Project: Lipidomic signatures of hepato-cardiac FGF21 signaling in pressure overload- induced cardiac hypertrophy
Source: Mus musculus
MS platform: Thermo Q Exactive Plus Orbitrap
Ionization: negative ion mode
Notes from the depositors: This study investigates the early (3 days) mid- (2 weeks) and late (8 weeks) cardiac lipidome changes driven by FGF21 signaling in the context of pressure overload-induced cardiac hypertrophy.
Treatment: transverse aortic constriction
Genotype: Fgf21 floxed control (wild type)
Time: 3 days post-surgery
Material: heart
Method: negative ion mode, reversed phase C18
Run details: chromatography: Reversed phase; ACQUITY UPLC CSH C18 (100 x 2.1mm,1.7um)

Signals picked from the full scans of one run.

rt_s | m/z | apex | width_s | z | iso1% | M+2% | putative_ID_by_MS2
31 | 190.858 | 4.1e5 | 2 | - | - | - |
31 | 217.878 | 3.3e5 | 2 | - | - | - |
33 | 180.972 | 2.0e6 | 6 | - | - | - |
33 | 206.988 | 1.8e6 | 6 | - | - | - |
33 | 485.008 | 3.7e5 | 7 | - | - | - |
33 | 156.980 | 3.3e5 | 5 | - | - | - |
35 | 158.975 | 8.0e6 | 12 | - | - | - |
35 | 247.022 | 1.0e6 | 11 | - | - | - |
35 | 159.974 | 1.0e6 | 10 | - | - | - |
35 | 187.097 | 3.9e5 | 8 | - | - | - |
35 | 173.081 | 3.5e5 | 6 | - | - | - |
37 | 158.977 | 3.2e7 | 8 | 1 | 14 | 15 |
37 | 160.934 | 1.7e6 | 8 | - | - | - |
37 | 386.940 | 8.0e5 | 8 | - | - | - |
37 | 202.982 | 6.4e5 | 6 | - | - | - |
37 | 162.892 | 4.2e5 | 8 | - | - | - |
37 | 159.938 | 4.2e5 | 6 | - | - | - |
37 | 387.941 | 3.7e5 | 6 | - | - | - |
37 | 388.938 | 3.3e5 | 7 | 1 | 32 | - |
39 | 307.907 | 7.5e5 | 13 | 1 | 10 | 15 |
39 | 289.949 | 5.2e5 | 7 | - | - | - |
39 | 242.906 | 3.9e5 | 6 | - | - | - |
42 | 259.901 | 6.7e5 | 8 | 1 | 9 | - |
42 | 162.892 | 4.1e5 | 12 | - | - | - |
42 | 200.858 | 8.4e6 | 21 | - | - | - |
44 | 293.176 | 1.9e7 | 5 | 1 | 19 | 1 |
44 | 431.184 | 3.0e6 | 5 | 1 | 20 | 3 |
44 | 236.105 | 2.6e6 | 5 | 1 | 14 | - |
44 | 393.102 | 1.6e6 | 5 | 1 | 17 | - |
44 | 309.171 | 5.6e5 | 5 | 1 | 18 | - |
44 | 297.153 | 3.6e5 | 7 | 1 | 20 | - |
44 | 220.146 | 3.4e5 | 5 | 1 | 14 | - |
45 | 258.901 | 3.0e6 | 11 | - | - | - |
45 | 207.138 | 2.7e6 | 5 | 1 | 15 | - |
45 | 201.858 | 2.0e6 | 20 | - | - | - |
45 | 221.154 | 1.3e6 | 5 | 1 | 14 | - |
45 | 239.129 | 1.1e6 | 4 | 1 | 14 | - |
45 | 198.864 | 9.1e5 | 19 | - | - | - |
45 | 195.138 | 4.2e5 | 6 | 1 | 13 | - |
45 | 193.926 | 4.1e5 | 5 | - | - | - |
46 | 259.901 | 6.7e5 | 10 | - | - | - |
47 | 202.856 | 4.8e5 | 19 | - | - | - |
48 | 311.169 | 1.2e6 | 7 | 1 | 19 | 5 | C17H27O3S-
49 | 258.901 | 3.0e6 | 10 | 1 | 3 | 5 |
49 | 199.850 | 8.5e5 | 20 | 1 | 21 | - |
54 | 325.185 | 1.2e6 | 8 | 1 | 18 | 4 | C18H29O3S-
55 | 612.331 | 1.1e7 | 6 | 1 | 33 | 6 | LPC 22:6, C30H50NO7P [M+HCOO]-
55 | 215.845 | 3.9e5 | 41 | - | - | - |
56 | 193.926 | 3.8e5 | 14 | - | - | - |
58 | 524.279 | 7.5e6 | 7 | 1 | 30 | 5 | LPE 22:6, C27H44NO7P [M-H]-
58 | 508.268 | 1.4e6 | 9 | 1 | 27 | 3 |
60 | 588.331 | 3.8e6 | 7 | 1 | 29 | 6 | LPC 20:4, C28H50NO7P [M+HCOO]-
60 | 538.316 | 1.1e6 | 7 | 1 | 28 | 6 |
60 | 552.274 | 6.9e5 | 6 | 1 | 25 | - |
61 | 253.217 | 5.0e5 | 6 | - | - | - |
61 | 422.328 | 3.4e5 | 7 | - | - | - |
62 | 564.331 | 1.9e7 | 8 | 1 | 29 | 4 | LPC 18:2, C26H50NO7P [M+HCOO]-
62 | 500.279 | 9.2e5 | 6 | 1 | 30 | - |
62 | 339.200 | 7.3e5 | 8 | - | - | - |
63 | 614.347 | 3.3e5 | 9 | - | - | - | LPC 22:5, C30H52NO7P [M+HCOO]-
64 | 476.279 | 7.1e5 | 7 | 1 | 25 | - | LPE 18:2, C23H44NO7P [M-H]-
64 | 486.344 | 6.5e5 | 7 | 1 | 32 | - |
64 | 297.244 | 6.0e5 | 6 | 1 | 21 | - |
64 | 279.233 | 4.5e5 | 7 | 1 | 20 | - |
64 | 468.333 | 4.1e5 | 7 | 1 | 31 | - |
67 | 590.347 | 1.2e6 | 9 | 1 | 33 | - | LPC 20:3, C28H52NO7P [M+HCOO]-
69 | 259.901 | 4.6e5 | 8 | - | - | - |
70 | 464.279 | 3.7e6 | 7 | 1 | 24 | 3 | LPE 17:1, C22H44NO7P [M-H]-
73 | 174.955 | 8.2e5 | 77 | - | - | - |
73 | 473.283 | 7.2e5 | 7 | 1 | 25 | - | C28H42O4P-
74 | 193.926 | 4.0e5 | 15 | - | - | - |
75 | 540.331 | 8.0e7 | 7 | 1 | 26 | 5 |
75 | 1035.664 | 1.2e6 | 6 | 1 | 62 | 21 |
75 | 255.233 | 5.8e5 | 8 | - | - | - |
75 | 654.309 | 4.4e5 | 7 | 1 | 39 | - |
75 | 688.262 | 4.4e5 | 7 | - | - | - |
76 | 480.310 | 1.6e6 | 7 | 1 | 22 | - |
76 | 444.334 | 5.6e5 | 6 | 1 | 32 | - |
76 | 689.260 | 5.2e5 | 7 | 1 | 35 | - |
77 | 193.926 | 4.8e5 | 4 | - | - | - |
77 | 1061.680 | 3.9e5 | 7 | 1 | 54 | - |
77 | 480.300 | 3.5e5 | 6 | - | - | - |
78 | 566.347 | 1.2e7 | 11 | 1 | 29 | 5 | LPC 18:1, C26H52NO7P [M+HCOO]-
79 | 452.279 | 2.7e6 | 7 | 1 | 22 | - | LPE 16:0, C21H44NO7P [M-H]-
80 | 470.349 | 1.1e6 | 8 | 1 | 31 | 5 |
80 | 281.249 | 1.0e6 | 7 | 1 | 18 | - |
80 | 342.856 | 4.0e5 | 16 | - | - | - |
82 | 478.294 | 9.3e5 | 8 | 1 | 23 | - | LPE 18:1, C23H46NO7P [M-H]-
88 | 554.347 | 1.1e6 | 8 | 1 | 29 | 6 |
89 | 526.352 | 3.9e5 | 8 | 1 | 33 | - |
92 | 436.284 | 7.8e5 | 7 | 1 | 22 | - |
95 | 198.864 | 5.9e5 | 22 | - | - | - |
96 | 200.858 | 5.8e6 | 23 | - | - | - |
96 | 199.850 | 7.3e5 | 22 | - | - | - |
96 | 462.300 | 3.9e5 | 7 | 1 | 29 | - |
97 | 258.901 | 2.1e6 | 17 | - | - | - |
100 | 201.858 | 1.4e6 | 22 | - | - | - |
100 | 259.901 | 4.4e5 | 22 | 1 | 10 | - |
106 | 716.293 | 3.8e5 | 8 | - | - | - |
107 | 568.362 | 4.7e7 | 8 | 1 | 30 | 5 | LPC 18:0, C26H54NO7P [M+HCOO]-
107 | 508.341 | 7.4e5 | 8 | 1 | 30 | - | C25H51NO7P-
107 | 1091.727 | 5.9e5 | 6 | 1 | 56 | 23 |
107 | 717.291 | 4.2e5 | 8 | 1 | 42 | 16 |
107 | 342.856 | 4.2e5 | 13 | - | - | - |
107 | 193.926 | 3.9e5 | 5 | - | - | - |
111 | 594.378 | 4.5e5 | 8 | 1 | 35 | - | LPC 20:1, C28H56NO7P [M+HCOO]-
112 | 327.234 | 3.6e5 | 7 | 1 | 25 | - |
113 | 480.310 | 3.9e6 | 7 | 1 | 23 | 3 |
113 | 427.159 | 8.2e5 | 6 | 1 | 20 | - |
119 | 159.974 | 5.8e5 | 23 | 1 | 9 | - |
121 | 258.901 | 2.4e6 | 25 | - | - | - |
130 | 582.379 | 7.0e5 | 9 | 1 | 31 | 7 | LPC 19:0, C27H56NO7P [M+HCOO]-
133 | 464.315 | 4.9e5 | 8 | 1 | 26 | - |
134 | 379.159 | 4.2e5 | 6 | 1 | 15 | - |
136 | 258.901 | 2.0e6 | 3 | - | - | - |
147 | 258.901 | 1.9e6 | 18 | - | - | - |
153 | 465.305 | 1.0e6 | 9 | 1 | 27 | 5 |
158 | 596.394 | 9.4e5 | 9 | 1 | 31 | 7 | LPC 20:0, C28H58NO7P [M+HCOO]-
161 | 199.850 | 7.6e5 | 49 | - | - | - |
169 | 258.901 | 1.8e6 | 8 | - | - | - |
169 | 441.204 | 3.3e5 | 8 | 1 | 27 | - |
172 | 355.159 | 7.4e5 | 6 | 1 | 11 | - |
176 | 200.858 | 1.3e7 | 9 | - | - | - |
176 | 258.901 | 4.6e6 | 9 | - | - | - |
176 | 198.864 | 1.3e6 | 9 | - | - | - |
177 | 201.858 | 2.8e6 | 9 | 1 | 6 | 3 |
177 | 259.901 | 1.0e6 | 9 | 1 | 9 | - |
177 | 159.974 | 1.8e6 | 7 | 1 | 8 | - |
177 | 557.152 | 5.1e5 | 7 | 1 | 37 | - |
177 | 193.926 | 4.2e5 | 78 | - | - | - |
178 | 158.974 | 1.4e7 | 7 | 1 | 3 | 3 |
178 | 457.227 | 6.3e6 | 5 | 1 | 24 | 3 |
178 | 156.980 | 7.0e5 | 7 | - | - | - |
178 | 342.856 | 6.4e5 | 7 | - | - | - |
178 | 723.596 | 5.9e5 | 6 | 1 | 46 | 13 |
178 | 455.233 | 3.2e5 | 5 | 1 | 22 | - |
179 | 381.175 | 2.2e6 | 4 | 1 | 16 | - |
179 | 341.858 | 5.4e5 | 8 | - | - | - |
179 | 325.185 | 3.8e5 | 7 | 1 | 23 | - |
179 | 311.169 | 3.3e5 | 7 | 1 | 20 | - |
181 | 202.856 | 7.1e5 | 9 | - | - | - |
181 | 256.906 | 4.0e5 | 9 | - | - | - |
213 | 865.504 | 1.9e6 | 6 | 1 | 62 | 18 |
213 | 258.901 | 1.8e6 | 3 | - | - | - |
217 | 407.249 | 3.0e6 | 4 | 1 | 12 | 7 |
217 | 258.901 | 1.8e6 | 10 | - | - | - |
224 | 841.504 | 3.6e5 | 6 | 1 | 47 | - |
229 | 383.190 | 8.0e5 | 6 | 1 | 15 | - |
229 | 258.901 | 2.3e6 | 67 | - | - | - |
231 | 817.504 | 1.5e6 | 6 | 1 | 49 | 15 | PG 40:8, C46H75O10P [M-H]-
243 | 199.850 | 8.6e5 | 110 | - | - | - |
253 | 769.504 | 4.6e5 | 7 | 1 | 43 | 13 |
257 | 846.530 | 4.2e5 | 9 | 1 | 52 | 16 | PC 38:8, C46H76NO8P [M+HCOO]-
270 | 872.546 | 1.7e6 | 10 | 1 | 51 | 15 | PC 40:9, C48H78NO8P [M+HCOO]-
271 | 401.881 | 3.5e5 | 97 | - | - | - |
276 | 819.520 | 1.7e6 | 7 | 1 | 48 | 15 | PG 40:7, C46H77O10P [M-H]-
277 | 259.901 | 4.3e5 | 40 | - | - | - |
283 | 215.845 | 3.8e5 | 75 | - | - | - |
284 | 844.515 | 3.9e5 | 8 | 1 | 48 | - |
285 | 922.562 | 4.3e6 | 7 | 1 | 57 | 17 | PC 44:12, C52H80NO8P [M+HCOO]-
285 | 784.494 | 2.4e6 | 7 | 1 | 47 | 13 | PE 40:9, C45H72NO8P [M-H]-
285 | 212.910 | 3.6e5 | 133 | - | - | - |
285 | 798.530 | 3.3e5 | 12 | 1 | 48 | 14 |
288 | 848.546 | 9.6e5 | 8 | 1 | 54 | 18 | PC 38:7, C46H78NO8P [M+HCOO]-
289 | 719.536 | 6.0e5 | 7 | 1 | 40 | 10 |
291 | 409.312 | 4.0e5 | 5 | 1 | 32 | - |
292 | 881.520 | 1.9e6 | 7 | 1 | 53 | 14 | PI 38:6, C47H79O13P [M-H]-
294 | 822.531 | 7.1e6 | 8 | 1 | 51 | - |
299 | 824.542 | 1.2e6 | 13 | 1 | 49 | 14 |
300 | 907.536 | 5.9e5 | 8 | 1 | 65 | 20 |
301 | 745.552 | 3.0e6 | 7 | 1 | 42 | 10 | SM 34:2;O2, C39H77N2O6P [M+HCOO]-
302 | 834.509 | 1.5e6 | 7 | 1 | 55 | 17 | PE 44:12, C49H74NO8P [M-H]-
302 | 186.103 | 5.7e5 | 330 | - | - | - |
304 | 898.562 | 3.1e6 | 7 | 1 | 57 | 14 | PC 42:10, C50H80NO8P [M+HCOO]-
304 | 771.519 | 1.0e6 | 8 | 1 | 51 | 12 |
305 | 342.856 | 4.7e5 | 17 | - | - | - |
309 | 997.476 | 3.3e5 | 10 | 1 | 60 | 27 |
310 | 848.546 | 1.7e7 | 11 | 1 | 51 | 14 | PC 38:7, C46H78NO8P [M+HCOO]-
311 | 924.578 | 8.1e5 | 7 | 1 | 57 | 19 | PC 44:11, C52H82NO8P [M+HCOO]-
312 | 734.478 | 1.2e6 | 7 | 1 | 46 | 12 | PE 36:6, C41H70NO8P [M-H]-
313 | 857.519 | 3.4e6 | 7 | 1 | 46 | 14 |
314 | 798.530 | 6.9e5 | 7 | 1 | 52 | 13 | PC 34:4, C42H76NO8P [M+HCOO]-
314 | 832.515 | 4.4e5 | 8 | - | - | - |
316 | 793.503 | 6.9e5 | 9 | 1 | 50 | 14 | PG 38:6, C44H75O10P [M-H]-
318 | 988.538 | 3.5e5 | 12 | 1 | 74 | - |
318 | 1024.493 | 3.3e5 | 16 | - | - | - |
320 | 874.561 | 9.8e7 | 8 | 1 | 53 | 16 |
320 | 768.498 | 1.2e6 | 6 | 1 | 56 | 16 |
320 | 814.541 | 6.1e5 | 10 | 1 | 58 | 23 | C47H78NO8P [M-H]-
321 | 883.534 | 3.8e6 | 8 | 1 | 48 | 14 |
324 | 760.493 | 5.9e6 | 9 | 1 | 46 | 10 | PE 38:7, C43H72NO8P [M-H]-
324 | 810.509 | 1.1e6 | 7 | 1 | 60 | 15 | PE 42:10, C47H74NO8P [M-H]-
325 | 833.519 | 9.5e5 | 9 | 1 | 47 | - | PI 34:2, C43H79O13P [M-H]-
325 | 1023.491 | 4.2e5 | 16 | - | - | - |
329 | 848.546 | 2.3e6 | 8 | 1 | 53 | - | PC 38:7, C46H78NO8P [M+HCOO]-
329 | 774.530 | 1.8e6 | 9 | 1 | 42 | - |
329 | 342.856 | 3.8e5 | 14 | - | - | - |
331 | 825.549 | 7.3e5 | 15 | 1 | 30 | - |
331 | 836.525 | 3.7e5 | 6 | 1 | 45 | 15 |
332 | 733.551 | 1.6e6 | 8 | 1 | 42 | 10 | SM 33:1;O2, C38H77N2O6P [M+HCOO]-
333 | 200.858 | 8.2e5 | 14 | - | - | - |
334 | 859.535 | 2.3e6 | 9 | 1 | 49 | 14 | PI 36:3, C45H81O13P [M-H]-
336 | 836.546 | 7.2e6 | 8 | 1 | 52 | 13 |
336 | 820.514 | 2.2e6 | 10 | 1 | 48 | 14 |
339 | 769.503 | 4.0e5 | 10 | 1 | 45 | 12 | PG 36:4, C42H75O10P [M-H]-
341 | 935.438 | 1.1e6 | 11 | 1 | 56 | - |
343 | 786.509 | 5.4e7 | 9 | 1 | 51 | 14 |
343 | 886.434 | 2.8e6 | 6 | 1 | 54 | 18 |
344 | 850.561 | 9.8e6 | 10 | 1 | 50 | 14 | PC 38:6, C46H80NO8P [M+HCOO]-
345 | 900.577 | 1.2e6 | 9 | 1 | 61 | 17 | PC 42:9, C50H82NO8P [M+HCOO]-
346 | 824.546 | 2.8e6 | 10 | 1 | 52 | - | PC 36:5, C44H78NO8P [M+HCOO]-
346 | 846.530 | 1.8e6 | 9 | 1 | 52 | - |
348 | 800.545 | 5.8e6 | 12 | 1 | 46 | 12 | PC 34:3, C42H78NO8P [M+HCOO]-
348 | 736.493 | 9.1e5 | 8 | 1 | 41 | 11 | PE 36:5, C41H72NO8P [M-H]-
350 | 763.561 | 9.4e5 | 8 | 1 | 42 | 11 |
351 | 876.577 | 2.9e6 | 8 | 1 | 53 | 15 |
352 | 760.493 | 1.1e6 | 9 | 1 | 48 | 12 | C43H72NO8P [M-H]-
353 | 745.504 | 1.0e7 | 9 | 1 | 42 | 11 | PG 34:2, C40H75O10P [M-H]-
353 | 862.561 | 1.9e6 | 11 | 1 | 48 | 13 | PC 39:7, C47H80NO8P [M+HCOO]-
353 | 834.567 | 3.5e5 | 17 | 1 | 58 | 17 |
353 | 718.483 | 1.1e6 | 9 | 1 | 46 | 11 | C41H70NO7P [M-H]-
353 | 845.429 | 4.0e5 | 7 | 1 | 51 | 25 |
353 | 201.858 | 3.4e5 | 7 | - | - | - |
354 | 200.858 | 1.4e6 | 7 | - | - | - |
355 | 258.901 | 5.2e5 | 7 | - | - | - |
358 | 858.566 | 2.2e6 | 10 | 1 | 58 | 19 |
358 | 871.535 | 5.1e5 | 10 | 1 | 59 | 17 |
359 | 748.493 | 9.8e5 | 8 | 1 | 51 | 15 | PE 37:6, C42H72NO8P [M-H]-
360 | 826.562 | 1.6e7 | 10 | 1 | 50 | 14 |
361 | 812.546 | 8.7e5 | 9 | 1 | 48 | 13 |
362 | 771.519 | 1.4e6 | 11 | 1 | 48 | 12 |
362 | 885.551 | 4.1e5 | 10 | - | - | - | PI 38:4, C47H83O13P [M-H]-
363 | 712.493 | 3.7e5 | 12 | 1 | 47 | - | PE 34:3, C39H72NO8P [M-H]-
367 | 744.499 | 8.4e5 | 10 | - | - | - |
369 | 762.509 | 5.4e6 | 8 | 1 | 48 | 11 |
369 | 812.525 | 2.6e6 | 8 | 1 | 50 | 13 | C47H76NO8P [M-H]-
369 | 736.493 | 8.3e5 | 8 | 1 | 46 | 11 | PE 36:5, C41H72NO8P [M-H]-
371 | 838.561 | 3.8e5 | 16 | 1 | 47 | 18 |
372 | 860.583 | 5.0e5 | 8 | 1 | 54 | 12 |
374 | 258.901 | 8.6e5 | 13 | - | - | - |
374 | 201.858 | 5.5e5 | 13 | - | - | - |
374 | 212.910 | 5.0e5 | 13 | - | - | - |
375 | 200.858 | 2.3e6 | 13 | - | - | - |
376 | 788.545 | 7.4e5 | 9 | 1 | 41 | 9 |
376 | 342.856 | 5.5e5 | 18 | - | - | - |
376 | 341.858 | 3.4e5 | 7 | - | - | - |
377 | 904.445 | 8.9e5 | 4 | 1 | 58 | - |
377 | 888.450 | 5.3e5 | 4 | 1 | 58 | 20 |
377 | 937.454 | 4.6e5 | 4 | 1 | 48 | - |
377 | 820.551 | 3.8e5 | 9 | 1 | 45 | 13 | C46H79NO9P-
377 | 874.434 | 3.7e5 | 4 | 1 | 70 | - |
378 | 158.974 | 9.2e6 | 7 | 1 | 3 | 3 |
378 | 788.525 | 4.9e6 | 5 | 1 | 49 | - | PE 40:7, C45H76NO8P [M-H]-
378 | 774.509 | 3.9e6 | 6 | 1 | 50 | 13 |
378 | 773.535 | 3.8e6 | 5 | 1 | 47 | 11 |
378 | 485.273 | 2.5e6 | 5 | 1 | 25 | - |
378 | 733.503 | 1.1e6 | 5 | 1 | 49 | 11 | PG 33:1, C39H75O10P [M-H]-
378 | 159.974 | 1.0e6 | 7 | 1 | 9 | - |
378 | 822.530 | 8.8e5 | 5 | 1 | 48 | - |
378 | 156.980 | 4.5e5 | 5 | - | - | - |
378 | 530.271 | 4.4e5 | 5 | - | - | - |
378 | 787.540 | 4.1e5 | 5 | - | - | - |
379 | 804.519 | 1.3e7 | 6 | 1 | 51 | 13 |
379 | 514.276 | 3.2e6 | 4 | 1 | 33 | - |
379 | 744.498 | 1.7e6 | 8 | - | - | - |
379 | 745.503 | 1.6e6 | 6 | 1 | 31 | - |
379 | 802.539 | 4.1e5 | 5 | 1 | 48 | - |
379 | 694.482 | 3.9e5 | 10 | 1 | 35 | - |
380 | 964.537 | 5.5e5 | 9 | 1 | 66 | 27 |
380 | 180.972 | 4.6e5 | 7 | - | - | - |
380 | 206.972 | 4.0e5 | 8 | - | - | - |
380 | 764.515 | 3.9e5 | 8 | - | - | - |
381 | 747.567 | 1.0e7 | 8 | 1 | 41 | 13 |
382 | 791.529 | 3.2e5 | 7 | 1 | 67 | - |
383 | 840.533 | 5.2e5 | 12 | 1 | 54 | - |
384 | 850.561 | 2.7e8 | 11 | 1 | 52 | 15 | PC 38:6, C46H80NO8P [M+HCOO]-
384 | 790.540 | 1.9e6 | 11 | 1 | 59 | 19 |
385 | 909.551 | 7.8e6 | 7 | 1 | 54 | 15 |
386 | 738.509 | 4.1e6 | 7 | 1 | 40 | 11 | PE 36:4, C41H74NO8P [M-H]-
387 | 773.523 | 8.9e5 | 8 | - | - | - |
389 | 770.514 | 4.0e7 | 8 | 1 | 50 | 13 |
389 | 830.535 | 1.7e6 | 12 | 1 | 52 | 15 |
389 | 999.491 | 3.4e5 | 23 | 1 | 75 | - |
390 | 870.439 | 4.8e5 | 6 | 1 | 84 | 22 |
392 | 750.530 | 2.2e6 | 9 | 1 | 43 | 12 | PC 30:0, C38H76NO8P [M+HCOO]-
392 | 919.443 | 4.6e5 | 8 | - | - | - |
396 | 876.577 | 3.3e7 | 11 | 1 | 53 | 16 |
397 | 744.498 | 8.0e5 | 8 | - | - | - | C43H71NO7P-
400 | 773.582 | 1.2e6 | 9 | 1 | 51 | 16 | SM 36:2;O2, C41H81N2O6P [M+HCOO]-
402 | 159.974 | 4.5e5 | 34 | - | - | - |
404 | 834.530 | 2.8e7 | 11 | 1 | 53 | 15 | PS 40:6, C46H78NO10P [M-H]-
405 | 937.454 | 3.8e5 | 8 | 1 | 70 | 21 |
406 | 892.535 | 2.1e6 | 17 | 1 | 51 | - |
406 | 934.456 | 6.8e5 | 6 | 1 | 54 | 42 |
406 | 186.103 | 5.1e5 | 22 | - | - | - |
406 | 790.540 | 3.9e5 | 8 | - | - | - | C45H78NO8P [M-H]-
407 | 776.545 | 4.6e6 | 14 | 1 | 45 | 12 |
407 | 200.858 | 4.6e5 | 10 | - | - | - |
409 | 732.498 | 9.1e5 | 9 | 1 | 39 | - |
411 | 894.542 | 3.7e5 | 17 | - | - | - |
412 | 911.438 | 4.4e5 | 9 | 1 | 61 | - |
413 | 902.592 | 5.5e5 | 10 | 1 | 71 | - | PC 42:8, C50H84NO8P [M+HCOO]-
415 | 885.550 | 1.0e8 | 7 | 1 | 53 | 15 | PI 38:4, C47H83O13P [M-H]-
415 | 826.561 | 6.2e7 | 10 | 1 | 50 | 14 |
416 | 985.476 | 6.6e5 | 10 | 1 | 61 | 30 |
416 | 766.539 | 5.3e5 | 7 | 1 | 56 | - |
417 | 821.535 | 1.5e6 | 9 | 1 | 56 | 23 |
418 | 762.509 | 2.2e8 | 10 | 1 | 48 | 12 |
418 | 861.443 | 3.3e5 | 3 | - | - | - |
419 | 911.566 | 3.2e6 | 7 | 1 | 61 | 17 |
420 | 862.434 | 6.7e6 | 12 | 1 | 56 | 17 |
422 | 746.514 | 1.2e6 | 8 | - | - | - |
424 | 852.577 | 2.9e7 | 11 | 1 | 53 | 15 | PC 38:5, C46H82NO8P [M+HCOO]-
424 | 720.498 | 1.4e6 | 8 | - | - | - |
424 | 721.503 | 1.2e6 | 10 | 1 | 38 | - |
424 | 758.514 | 5.1e5 | 8 | - | - | - |
427 | 888.450 | 5.3e6 | 11 | 1 | 58 | 23 |
427 | 864.577 | 9.9e5 | 7 | 1 | 50 | 18 | PC 39:6, C47H82NO8P [M+HCOO]-
427 | 772.529 | 5.9e5 | 10 | - | - | - |
427 | 937.454 | 3.7e5 | 22 | - | - | - |
428 | 749.582 | 1.5e6 | 8 | 1 | 40 | 14 | SM 34:0;O2, C39H81N2O6P [M+HCOO]-
429 | 788.525 | 1.7e8 | 10 | 1 | 50 | 14 | PE 40:7, C45H76NO8P [M-H]-
429 | 861.550 | 1.2e7 | 7 | 1 | 52 | 16 | PI 36:2, C45H83O13P [M-H]-
429 | 847.444 | 2.4e6 | 8 | 1 | 50 | 16 |
432 | 747.519 | 6.4e7 | 10 | 1 | 43 | 10 |
433 | 834.566 | 4.4e7 | 10 | 1 | 50 | 14 |
434 | 812.536 | 3.4e5 | 11 | - | - | - |
434 | 802.561 | 7.1e7 | 10 | 1 | 47 | 12 |
434 | 810.530 | 2.2e6 | 13 | - | - | - |
435 | 878.593 | 1.6e6 | 10 | 1 | 56 | 15 | PC 40:6, C48H84NO8P [M+HCOO]-
435 | 742.540 | 6.1e5 | 9 | 1 | 39 | - |
436 | 752.550 | 6.8e5 | 9 | 1 | 46 | 16 |
436 | 811.533 | 9.5e5 | 13 | - | - | - |
438 | 159.974 | 4.9e5 | 13 | - | - | - |
443 | 722.514 | 9.5e5 | 8 | 1 | 43 | 14 |
443 | 836.545 | 8.6e5 | 14 | 1 | 49 | - | C46H80NO10P [M-H]-
444 | 761.582 | 7.8e5 | 9 | 1 | 57 | 11 |
446 | 864.577 | 6.8e6 | 10 | 1 | 53 | 15 | PC 39:6, C47H82NO8P [M+HCOO]-
446 | 848.545 | 6.4e6 | 12 | 1 | 55 | - |
446 | 860.582 | 5.7e6 | 11 | 1 | 55 | 15 | C49H83NO9P-
447 | 814.540 | 2.2e6 | 8 | 1 | 53 | 15 |
448 | 828.577 | 4.3e7 | 11 | 1 | 49 | 13 |
448 | 838.434 | 7.7e5 | 8 | 1 | 55 | 23 |
448 | 797.535 | 5.6e5 | 11 | 1 | 44 | - | PG 38:4, C44H79O10P [M-H]-
449 | 738.509 | 2.2e7 | 9 | 1 | 45 | 11 |
451 | 887.438 | 3.8e5 | 10 | - | - | - |
452 | 850.562 | 6.7e5 | 19 | - | - | - |
454 | 764.545 | 1.0e6 | 6 | 1 | 43 | 9 |
454 | 787.534 | 4.2e5 | 18 | - | - | - |
456 | 836.582 | 2.0e7 | 11 | 1 | 51 | 14 |
457 | 786.530 | 8.9e5 | 17 | - | - | - | PS 36:2, C42H78NO10P [M-H]-
457 | 186.103 | 4.8e5 | 37 | - | - | - |
459 | 913.454 | 6.2e5 | 11 | 1 | 52 | 15 |
461 | 776.524 | 1.5e6 | 12 | 1 | 46 | - |
462 | 764.525 | 3.2e7 | 12 | 1 | 48 | 12 | PE 38:5, C43H76NO8P [M-H]-
462 | 864.450 | 1.7e6 | 10 | 1 | 52 | 21 |
463 | 878.593 | 1.1e6 | 12 | 1 | 50 | 18 | PC 40:6, C48H84NO8P [M+HCOO]-
467 | 887.567 | 6.5e6 | 9 | 1 | 53 | 15 |
467 | 852.577 | 4.8e6 | 11 | 1 | 51 | - | PC 38:5, C46H82NO8P [M+HCOO]-
467 | 862.598 | 2.8e6 | 10 | 1 | 47 | 16 |
467 | 814.434 | 5.0e5 | 10 | - | - | - |
467 | 791.565 | 4.3e5 | 12 | - | - | - |
468 | 159.974 | 4.7e5 | 5 | - | - | - |
470 | 714.509 | 8.6e6 | 10 | 1 | 44 | 9 | PE 34:2, C39H74NO8P [M-H]-
470 | 810.566 | 5.7e6 | 10 | 1 | 46 | 13 |
470 | 790.540 | 3.4e6 | 10 | 1 | 47 | 12 | PE 40:6, C45H78NO8P [M-H]-
470 | 790.561 | 8.9e5 | 18 | - | - | - |
471 | 1462.028 | 4.3e5 | 8 | 1 | 98 | 56 |
472 | 895.443 | 5.7e5 | 17 | - | - | - |
475 | 746.514 | 2.5e8 | 10 | 1 | 48 | 12 |
475 | 846.439 | 1.8e7 | 11 | 1 | 55 | 17 |
475 | 1494.033 | 4.7e6 | 8 | 1 | 93 | 38 |
475 | 844.444 | 9.3e5 | 11 | 1 | 45 | - |
476 | 896.445 | 3.3e5 | 17 | - | - | - |
478 | 899.567 | 9.1e5 | 10 | 1 | 56 | 14 | PI 39:4, C48H85O13P [M-H]-
479 | 824.546 | 1.2e6 | 15 | 1 | 54 | - |
482 | 776.524 | 1.3e7 | 10 | 1 | 46 | 12 | PE 39:6, C44H76NO8P [M-H]-
482 | 876.449 | 9.7e5 | 9 | 1 | 52 | 20 |
483 | 848.581 | 3.7e5 | 14 | 1 | 54 | - |
484 | 740.525 | 1.1e7 | 10 | 1 | 47 | 11 | PE 36:3, C41H76NO8P [M-H]-
484 | 840.577 | 1.5e6 | 11 | 1 | 55 | 13 |
485 | 854.593 | 1.5e6 | 13 | 1 | 56 | 17 | PC 38:4, C46H84NO8P [M+HCOO]-
485 | 840.449 | 7.9e5 | 11 | 1 | 55 | - |
488 | 772.530 | 1.1e8 | 11 | 1 | 51 | 13 | C45H76NO7P [M-H]-
488 | 872.455 | 1.1e7 | 10 | 1 | 61 | 20 |
488 | 870.461 | 5.1e5 | 10 | 1 | 57 | - |
488 | 776.541 | 3.6e5 | 4 | - | - | - |
490 | 812.546 | 7.5e5 | 19 | 1 | 48 | - |
490 | 802.540 | 7.3e5 | 12 | 1 | 52 | 14 | PE 41:7, C46H78NO8P [M-H]-
490 | 159.974 | 5.5e5 | 42 | - | - | - |
490 | 258.901 | 3.4e5 | 24 | - | - | - |
491 | 200.858 | 1.1e6 | 26 | - | - | - |
491 | 920.461 | 3.4e5 | 14 | - | - | - |
491 | 866.593 | 3.6e5 | 13 | - | - | - |
493 | 836.547 | 4.0e5 | 17 | 1 | 58 | - |
493 | 921.459 | 8.3e5 | 16 | 1 | 54 | 19 |
498 | 786.567 | 3.0e6 | 12 | 1 | 43 | 12 | C43H81NO9P-
498 | 748.530 | 5.7e6 | 10 | 1 | 47 | 12 |
498 | 812.582 | 1.6e6 | 14 | 1 | 49 | 13 | C44H82NO7P [M+HCOO]-
500 | 764.525 | 4.9e6 | 17 | 1 | 46 | 10 | PE 38:5, C43H76NO8P [M-H]-
